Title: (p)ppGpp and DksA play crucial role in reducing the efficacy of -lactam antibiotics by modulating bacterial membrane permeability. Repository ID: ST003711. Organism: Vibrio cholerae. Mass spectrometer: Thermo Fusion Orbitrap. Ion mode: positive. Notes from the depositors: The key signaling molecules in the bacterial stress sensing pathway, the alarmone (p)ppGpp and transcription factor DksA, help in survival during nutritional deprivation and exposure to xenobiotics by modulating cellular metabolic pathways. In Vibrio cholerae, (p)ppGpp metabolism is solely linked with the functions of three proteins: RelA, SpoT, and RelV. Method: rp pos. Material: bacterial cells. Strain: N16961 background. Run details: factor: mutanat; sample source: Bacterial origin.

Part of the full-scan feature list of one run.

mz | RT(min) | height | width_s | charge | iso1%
136.105 | 5.39 | 5.4e3 | 11 | - | -
332.218 | 5.42 | 3.5e4 | 9 | - | -
280.994 | 5.42 | 8.8e3 | 171 | - | -
181.084 | 5.42 | 8.5e3 | 21 | - | -
211.133 | 5.42 | 6.6e3 | 43 | - | -
208.178 | 5.42 | 6.4e3 | 39 | - | -
167.107 | 5.45 | 2.1e4 | 380 | - | -
348.159 | 5.45 | 1.5e4 | 11 | - | -
243.232 | 5.45 | 5.9e3 | 76 | - | -
223.133 | 5.45 | 5.1e3 | 27 | - | -
148.976 | 5.48 | 3.5e4 | 59 | - | -
549.580 | 5.48 | 3.1e4 | 7 | - | -
165.091 | 5.48 | 1.8e4 | 20 | - | -
361.207 | 5.48 | 7.4e3 | 18 | - | -
255.196 | 5.48 | 6.3e3 | 101 | - | -
226.159 | 5.48 | 5.4e3 | 29 | - | -
562.272 | 5.51 | 4.3e4 | 7 | - | -
241.216 | 5.51 | 2.6e4 | 591 | - | -
750.209 | 5.51 | 2.4e4 | 7 | - | -
294.145 | 5.51 | 2.0e4 | 9 | - | -
168.008 | 5.51 | 6.5e3 | 186 | - | -
137.060 | 5.51 | 5.6e3 | 23 | - | -
193.122 | 5.51 | 4.5e3 | 14 | - | -
261.131 | 5.54 | 3.4e4 | 7 | - | -
239.149 | 5.54 | 2.7e4 | 9 | - | -
389.203 | 5.54 | 1.4e4 | 11 | - | -
164.136 | 5.54 | 6.2e3 | 14 | - | -
517.262 | 5.57 | 1.2e4 | 11 | - | -
185.081 | 5.57 | 9.8e3 | 14 | - | -
237.185 | 5.57 | 5.2e3 | 53 | - | -
318.166 | 5.60 | 2.7e4 | 7 | - | -
348.177 | 5.60 | 2.3e4 | 7 | - | -
113.060 | 5.60 | 2.1e4 | 454 | - | -
490.251 | 5.60 | 2.0e4 | 5 | - | -
330.202 | 5.60 | 1.6e4 | 12 | - | -
164.980 | 5.60 | 8.2e3 | 91 | - | -
195.099 | 5.60 | 5.4e3 | 11 | - | -
140.953 | 5.60 | 5.0e3 | 27 | - | -
594.158 | 5.60 | 4.6e3 | 37 | - | -
474.292 | 5.63 | 8.8e3 | 11 | - | -
